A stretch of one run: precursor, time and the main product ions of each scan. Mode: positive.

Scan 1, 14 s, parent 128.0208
82.0160, 97
84.0836, 25
86.9947, 729
87.9945, 58
96.9897, 29
97.9874, 24
100.0262, 220
105.0046, 999
106.0061, 122
107.0015, 52
110.0095, 45
118.0363, 269
119.0353, 20
120.0313, 24
123.0152, 703
124.0154, 29
125.0136, 27
128.0219, 79

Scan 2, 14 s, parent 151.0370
82.0155, 245
86.9947, 999
87.9958, 74
96.9908, 73
100.0257, 530
101.0291, 60
105.0051, 909
106.0061, 194
110.0099, 188
112.0095, 54
118.0359, 474
119.0354, 41
123.0155, 942
124.0150, 74
125.0134, 50
128.0210, 361
129.0220, 64
146.0319, 443

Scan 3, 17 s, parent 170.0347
86.9915, 134
94.9246, 45
96.0733, 276
97.0763, 110
128.0108, 93
152.0223, 93
153.0238, 76
154.0231, 127
170.0354, 999

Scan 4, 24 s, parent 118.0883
76.0389, 39
100.1172, 144
102.0541, 40
103.0543, 103
118.0884, 999

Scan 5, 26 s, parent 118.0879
92.0275, 118
100.1121, 395
103.0554, 225
118.0889, 999

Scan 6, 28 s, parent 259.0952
80.0521, 127
85.0300, 62
86.0979, 44
96.0454, 44
110.0356, 22
119.0389, 28
123.0568, 999
124.0581, 45
125.0011, 60
137.0468, 519
138.0485, 26

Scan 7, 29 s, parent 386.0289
81.0367, 101
88.0235, 471
119.0294, 161
123.0572, 265
124.0758, 113
126.0251, 101
132.0818, 128
136.0650, 149
137.0469, 999
138.9127, 104
187.9642, 134
196.9343, 107
202.1093, 203
252.0850, 104
253.0109, 110
254.9523, 200
263.9872, 119
267.1019, 110

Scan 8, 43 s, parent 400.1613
90.0567, 166
91.0568, 69
97.0300, 66
105.0664, 32
111.0436, 27
119.0361, 84
124.9900, 31
127.0334, 58
132.0794, 611
136.0638, 52
137.0470, 999
138.0499, 65
184.0778, 58
226.9846, 33
250.0976, 84
269.0962, 27
298.0940, 30
398.1634, 42

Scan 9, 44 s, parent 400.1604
86.0993, 38
90.0565, 426
109.0680, 35
115.0412, 36
115.9041, 44
120.0825, 84
132.0767, 723
136.0632, 51
137.0466, 999
138.0515, 173
152.0301, 33
184.0725, 146
185.0970, 70
188.9932, 36
190.0611, 37
268.8899, 34
295.1086, 41
398.1748, 46

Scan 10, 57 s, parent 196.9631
80.9772, 99
81.0321, 70
97.0084, 56
98.9852, 999
116.9955, 263
127.0350, 59
128.9242, 86
132.9633, 83
143.9689, 91
151.0250, 81
154.9426, 226
164.0230, 64
172.9674, 129
190.9757, 89

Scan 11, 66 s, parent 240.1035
117.0555, 120
119.0040, 162
133.0982, 116
148.0858, 116
149.9451, 131
154.9426, 120
157.0734, 150
168.9282, 135
172.9514, 189
189.0060, 123
189.9236, 143
193.0219, 123
194.0922, 120
196.1126, 116
197.1156, 127
199.9882, 127
212.0737, 201
240.1056, 999

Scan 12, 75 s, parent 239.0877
75.0249, 491
81.0695, 557
82.0696, 524
86.9561, 606
90.9496, 508
93.0225, 770
105.0348, 868
108.9556, 557
118.9215, 459
125.0137, 508
126.0237, 459
132.0798, 982
138.0538, 622
148.0620, 524
172.9521, 999
176.0818, 590
184.9729, 491
234.8999, 606

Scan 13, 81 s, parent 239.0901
100.9909, 597
129.1016, 583
134.0728, 347
136.9353, 999
139.0541, 583
142.1145, 472
148.0638, 361
149.0312, 319
168.0863, 375
183.1141, 624
188.9177, 541
190.9625, 513
192.0244, 486
193.0882, 347
196.1102, 500
203.8824, 416
204.0306, 375
230.0783, 402

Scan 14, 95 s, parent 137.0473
93.0219, 98
107.9511, 79
110.0376, 253
115.0175, 64
119.0372, 223
137.0494, 999

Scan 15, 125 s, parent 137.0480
78.0038, 136
90.9503, 107
94.0376, 100
96.0527, 97
110.0360, 577
112.0513, 107
119.0334, 140
120.0373, 57
137.0470, 999

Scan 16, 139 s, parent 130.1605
86.0102, 115
91.0555, 105
107.0133, 36
128.0623, 119
130.1596, 999

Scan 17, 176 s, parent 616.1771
86.0982, 46
104.1080, 40
125.0016, 30
184.0747, 91
482.1216, 47
483.1286, 95
484.1299, 60
496.1535, 66
497.1439, 393
498.1505, 999
499.1528, 334
500.1586, 36
555.1696, 49
557.1638, 777
558.1671, 308
559.1660, 37
614.1832, 54
616.1778, 761

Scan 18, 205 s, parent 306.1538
81.0704, 295
86.1000, 422
95.0486, 308
96.0974, 143
102.0936, 999
104.1086, 400
119.0868, 168
125.0011, 273
168.0848, 254
184.0756, 282
199.9403, 368
228.9516, 149
231.9375, 174
256.0288, 254
258.0045, 219
259.0049, 152
272.9916, 152
274.9861, 174

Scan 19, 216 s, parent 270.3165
79.0549, 118
82.0763, 136
85.1029, 87
95.0869, 157
98.9865, 89
105.0442, 79
119.0891, 71
133.9636, 92
156.9648, 73
181.9270, 81
182.1081, 79
182.9283, 76
205.9416, 129
216.9391, 60
235.2038, 165
251.1872, 102
251.9695, 68
270.3141, 999

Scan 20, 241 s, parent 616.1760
469.1053, 25
482.1169, 49
483.1258, 127
484.1421, 54
485.1418, 23
495.1541, 29
496.1524, 74
497.1449, 362
498.1494, 999
499.1533, 340
500.1576, 39
555.1636, 45
556.1588, 27
557.1623, 730
558.1641, 205
559.1742, 36
614.1819, 36
616.1749, 452

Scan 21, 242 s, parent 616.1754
84.0841, 21
110.0742, 25
482.1191, 35
483.1302, 91
484.1310, 76
495.1416, 21
496.1517, 98
497.1423, 412
498.1491, 999
499.1522, 299
500.1548, 52
555.1671, 43
556.1796, 23
557.1628, 568
558.1693, 228
559.1650, 26
614.1832, 42
616.1759, 460

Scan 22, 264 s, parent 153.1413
96.0842, 113
125.1070, 73
126.9695, 61
133.9771, 93
142.9590, 41
153.1409, 999

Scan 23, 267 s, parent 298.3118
81.0697, 92
83.0874, 80
85.1048, 96
93.0720, 59
98.0231, 59
105.0706, 80
109.1034, 80
116.9886, 62
143.0869, 102
173.0002, 120
213.9300, 105
225.0438, 71
237.9539, 117
256.2693, 62
268.1177, 99
282.0857, 74
292.8437, 92
298.3083, 999

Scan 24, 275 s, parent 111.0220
87.9763, 21
88.0060, 246
89.0051, 104
90.0043, 40
92.9482, 65
95.8697, 22
97.0114, 999
98.0082, 197
101.9503, 76
102.9575, 31
105.0201, 49
106.0170, 603
107.0131, 132

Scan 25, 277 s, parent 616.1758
81.0703, 45
86.0977, 36
469.1061, 31
483.1234, 123
484.1246, 53
495.1480, 53
496.1542, 80
497.1410, 348
498.1477, 999
499.1516, 372
500.1525, 55
555.1662, 56
556.1628, 50
557.1626, 760
558.1647, 258
559.1732, 45
614.1823, 73
616.1752, 457

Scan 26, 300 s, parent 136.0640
75.9369, 91
76.9349, 141
78.9302, 47
95.0628, 83
107.0624, 73
109.0750, 50
110.0364, 245
118.0455, 63
119.0368, 464
136.0637, 999

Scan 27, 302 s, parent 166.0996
82.0305, 154
83.0631, 390
95.0508, 166
105.0422, 150
107.0634, 366
107.1174, 45
121.0812, 114
123.0669, 134
124.0913, 999
125.0857, 102
131.9726, 138
138.0492, 122
151.0660, 114
151.1629, 57
166.0957, 394

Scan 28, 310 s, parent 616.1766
87.0451, 66
109.1034, 49
447.2945, 64
468.0985, 60
482.1105, 51
483.1306, 135
484.1306, 129
496.1556, 55
497.1429, 421
498.1513, 999
499.1530, 380
555.1687, 71
557.1624, 852
558.1704, 270
559.1717, 48
563.3779, 70
614.1871, 48
616.1794, 687

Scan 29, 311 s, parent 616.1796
87.0460, 39
115.0785, 40
313.1995, 34
447.2886, 42
468.1058, 38
482.1174, 44
483.1242, 146
484.1305, 80
485.1359, 66
496.1521, 90
497.1438, 214
498.1501, 999
499.1567, 355
500.1537, 37
555.1714, 66
557.1636, 670
558.1720, 216
616.1793, 601

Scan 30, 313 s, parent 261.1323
84.0499, 53
92.9458, 83
134.0708, 83
138.0544, 131
138.1029, 146
171.0783, 79
172.1082, 150
177.1097, 109
185.0833, 158
191.0604, 105
198.1720, 113
204.1151, 71
215.1312, 101
228.9001, 79
235.8962, 101
261.1308, 999

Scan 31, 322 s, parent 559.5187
95.0850, 52
98.9840, 47
105.0726, 39
123.0558, 43
137.0820, 40
149.0810, 41
184.0746, 49
201.1640, 39
203.0469, 40
213.0109, 56
247.0170, 44
248.1454, 72
310.3130, 47
333.1992, 53
457.2781, 63
517.3891, 64
532.3422, 51
559.5159, 999

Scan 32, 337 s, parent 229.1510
92.9499, 351
95.9518, 245
107.0590, 473
114.0935, 184
116.0725, 228
116.9749, 184
127.0508, 473
142.0882, 999
148.0879, 622
149.0677, 631
149.0965, 228
156.9128, 307
160.1053, 237
176.9289, 307
182.0953, 307
189.1033, 324
190.0967, 202
211.0973, 280

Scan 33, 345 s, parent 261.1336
75.9365, 147
94.0670, 138
105.0774, 170
111.0948, 129
118.0696, 138
122.0975, 152
145.0634, 165
145.0773, 170
147.0913, 138
161.0791, 174
166.1197, 156
187.0876, 125
190.9442, 125
221.1414, 210
221.1975, 187
238.8763, 94
246.9129, 214
261.1324, 999

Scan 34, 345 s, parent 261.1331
95.0607, 160
97.0410, 123
114.0340, 115
121.0667, 141
122.0736, 130
122.0995, 104
132.9684, 123
133.0783, 97
142.0664, 108
152.0823, 145
161.1026, 93
162.1314, 115
191.0959, 119
217.9091, 93
219.0573, 100
246.9043, 119
259.1455, 126
261.1329, 999

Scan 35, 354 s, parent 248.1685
83.0614, 286
85.0351, 30
106.0657, 37
107.0637, 77
115.0400, 57
116.0509, 38
117.0709, 53
121.0829, 48
123.0590, 80
123.0961, 48
124.0894, 999
125.0950, 48
148.0898, 182
160.0480, 50
165.1127, 34
193.1285, 46
206.1403, 53
218.1774, 51

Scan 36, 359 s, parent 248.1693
83.0618, 134
85.0295, 57
92.9507, 51
93.9624, 48
107.0605, 38
124.0882, 999
125.0900, 20
129.0401, 73
135.0910, 53
141.0401, 60
145.0943, 32
148.0894, 260
159.9922, 35
160.1135, 50
165.1142, 137
202.9610, 50
248.1723, 77

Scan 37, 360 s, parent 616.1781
85.1011, 78
468.1000, 75
471.1288, 51
482.1210, 61
483.1195, 133
484.1299, 84
496.1409, 81
497.1461, 482
498.1490, 999
498.3466, 60
499.1517, 237
515.3162, 52
556.1647, 61
557.1666, 600
558.1664, 377
559.1694, 61
614.1835, 144
616.1740, 581

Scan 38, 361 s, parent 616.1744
184.0790, 74
291.0676, 38
297.2664, 47
482.1109, 45
483.1288, 140
484.1410, 41
495.1509, 82
496.1585, 150
497.0417, 68
497.1407, 451
498.1496, 999
499.1541, 298
500.1529, 48
543.1522, 42
557.1658, 773
558.1617, 164
614.1832, 48
616.1802, 503

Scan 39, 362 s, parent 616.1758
95.0894, 59
137.0629, 32
184.0729, 59
470.1156, 64
483.1227, 96
484.1210, 40
496.1586, 110
497.1422, 228
498.1484, 999
499.1492, 186
500.1611, 42
503.3154, 37
515.3262, 36
555.1784, 52
557.1671, 637
558.1649, 166
559.1716, 77
616.1782, 394

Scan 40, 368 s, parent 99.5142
74.9346, 59
88.0085, 228
97.0112, 999
98.0133, 107

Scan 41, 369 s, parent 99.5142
79.9969, 206
84.9480, 113
92.9496, 520
94.9432, 139
95.0606, 72
97.0104, 999
98.0063, 124

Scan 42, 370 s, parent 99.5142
74.9404, 82
94.9441, 50
97.0119, 999
98.0100, 34

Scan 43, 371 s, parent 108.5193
74.9373, 145
84.0080, 77
88.0060, 739
89.0029, 145
89.9088, 166
92.9520, 255
94.0133, 153
97.0118, 910
98.0106, 179
106.0160, 999
107.0117, 140

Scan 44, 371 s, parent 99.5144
74.9390, 41
75.9514, 101
84.0056, 171
88.0053, 299
92.9494, 121
97.0113, 999
98.0086, 109

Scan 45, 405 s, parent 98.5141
87.0059, 225
90.9499, 238
96.0108, 999

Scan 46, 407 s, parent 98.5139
74.9385, 191
81.9356, 127
84.0045, 623
87.0061, 757
88.0261, 216
90.0191, 274
90.9504, 668
94.0129, 305
96.0109, 999
97.0129, 191

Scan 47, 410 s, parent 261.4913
108.0448, 173
121.0498, 120
134.0618, 118
135.0589, 272
136.0643, 999
137.0550, 165
148.0599, 275
154.9272, 167
170.9138, 144
177.0654, 186
187.9194, 178
188.9269, 714
205.9281, 214
206.9342, 586
211.9412, 157
230.9367, 125
231.8709, 175
250.8830, 296

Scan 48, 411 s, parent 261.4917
94.0420, 154
100.9929, 123
119.0362, 221
135.0607, 126
136.0625, 999
137.0509, 236
148.0621, 211
150.0789, 164
170.9165, 396
178.0730, 331
188.9237, 704
205.9286, 316
208.8862, 172
209.9501, 121
212.9181, 128
234.8848, 146
250.8799, 439
254.8861, 123

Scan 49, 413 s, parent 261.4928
109.0537, 82
119.0378, 292
135.0565, 191
136.0624, 999
137.0441, 82
148.0639, 248
149.0685, 126
154.9331, 118
170.9174, 266
178.0731, 139
188.9248, 330
205.9289, 88
206.0785, 76
206.9392, 330
216.9137, 134
231.8574, 124
250.8833, 136
251.8869, 103

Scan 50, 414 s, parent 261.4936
97.0325, 141
119.0354, 240
134.0636, 200
135.0568, 144
136.0654, 999
137.0480, 229
148.0628, 384
154.9251, 206
170.9194, 305
174.0781, 135
177.0688, 166
178.0735, 138
180.9125, 164
188.9280, 666
206.9383, 322
230.9411, 166
250.8785, 370
251.8917, 220

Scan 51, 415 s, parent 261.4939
94.0401, 222
108.0433, 229
119.0338, 154
136.0634, 579
137.0471, 183
137.0626, 150
147.9673, 145
148.0654, 256
170.9154, 181
178.0707, 222
188.9240, 999
206.9405, 278
208.8867, 188
209.0336, 138
212.9299, 208
232.8702, 186
248.9279, 150
250.8806, 212

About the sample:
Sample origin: Mus musculus
Instrument: maXis
Health: uninfected control
Material: heart tissue
Project: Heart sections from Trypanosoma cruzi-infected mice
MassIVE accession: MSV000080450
